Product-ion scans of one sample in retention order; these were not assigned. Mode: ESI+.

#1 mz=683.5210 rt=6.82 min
m/z = 334.1737 335.1666 351.1826 352.1820 353.1805 354.1838 383.2255 385.2589 389.1513 680.4362 680.4808 681.3519 681.4047 681.4808
rel_int = 7 12 14 55 100 7 6 7 6 10 6 5 6 17

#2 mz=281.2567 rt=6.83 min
m/z = 69.0759 81.0749 83.0918 93.0751 95.0903 97.1054 105.0747 107.0907 109.1067 119.0908 121.1065 133.1057 135.1215 147.1202
rel_int = 37 100 49 44 99 41 45 45 67 49 48 54 39 56

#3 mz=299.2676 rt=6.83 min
m/z = 81.0753 83.0905 93.0746 95.0904 97.1056 107.0908 109.1054 119.0899 121.1057 123.1213 133.1061 135.1212 147.1206 161.1364
rel_int = 64 43 41 100 44 51 68 34 51 32 58 51 48 34

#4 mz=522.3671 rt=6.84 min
m/z = 86.1008 104.1119 131.0741 184.0773 185.0813 504.3496
rel_int = 5 27 5 100 6 4

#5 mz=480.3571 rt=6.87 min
m/z = 86.1018 95.0908 104.1120 105.1143 111.1205 125.0036 165.0952 181.0308 184.0776 205.1283 231.1393 240.1037 356.1546 425.3474
rel_int = 14 6 55 6 5 49 40 34 100 8 10 25 10 7

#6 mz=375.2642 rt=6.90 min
m/z = 123.0488 123.0856 145.1064 147.1197 149.0640 149.1369 151.0793 152.0856 163.0808 177.0970 191.1102 205.1242 337.2090 355.2216
rel_int = 27 9 8 7 21 6 100 12 15 11 27 11 17 8

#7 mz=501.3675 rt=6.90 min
m/z = 213.1210 355.2178 498.3659 499.2969 499.3759
rel_int = 8 14 14 11 100

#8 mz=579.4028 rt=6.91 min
m/z = 109.1058 141.0225 147.1213 159.0338 161.1362 187.1512 241.1993 255.2134 259.2086 367.3387 368.3429 385.3497 386.3517 577.3604
rel_int = 11 52 11 12 10 16 21 15 13 100 32 58 16 10

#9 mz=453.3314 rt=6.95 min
m/z = 81.0748 115.0415 121.1086 123.1209 137.0623 145.1082 165.0962 337.2137 353.1774
rel_int = 11 100 10 11 16 11 29 15 10

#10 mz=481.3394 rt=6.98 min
m/z = 104.1128 163.1532 165.0941 184.0776 187.0387 219.1414 224.0955 317.2482 479.3068
rel_int = 27 15 99 35 44 18 100 74 21

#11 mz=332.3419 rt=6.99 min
m/z = 91.0589 92.0617 240.2724 241.2746
rel_int = 81 7 100 16

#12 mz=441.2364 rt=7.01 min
m/z = 107.0899 109.1062 121.1050 135.1201 147.1200 149.0995 150.1014 161.1359 165.0944 189.1302 203.1473 205.1276 337.2093 355.2157
rel_int = 35 25 20 19 30 100 19 21 81 54 24 21 58 40

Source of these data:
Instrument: impact
Method: LC-MS C18 positive ESI, maXis Impact
Run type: pooled QC
MassIVE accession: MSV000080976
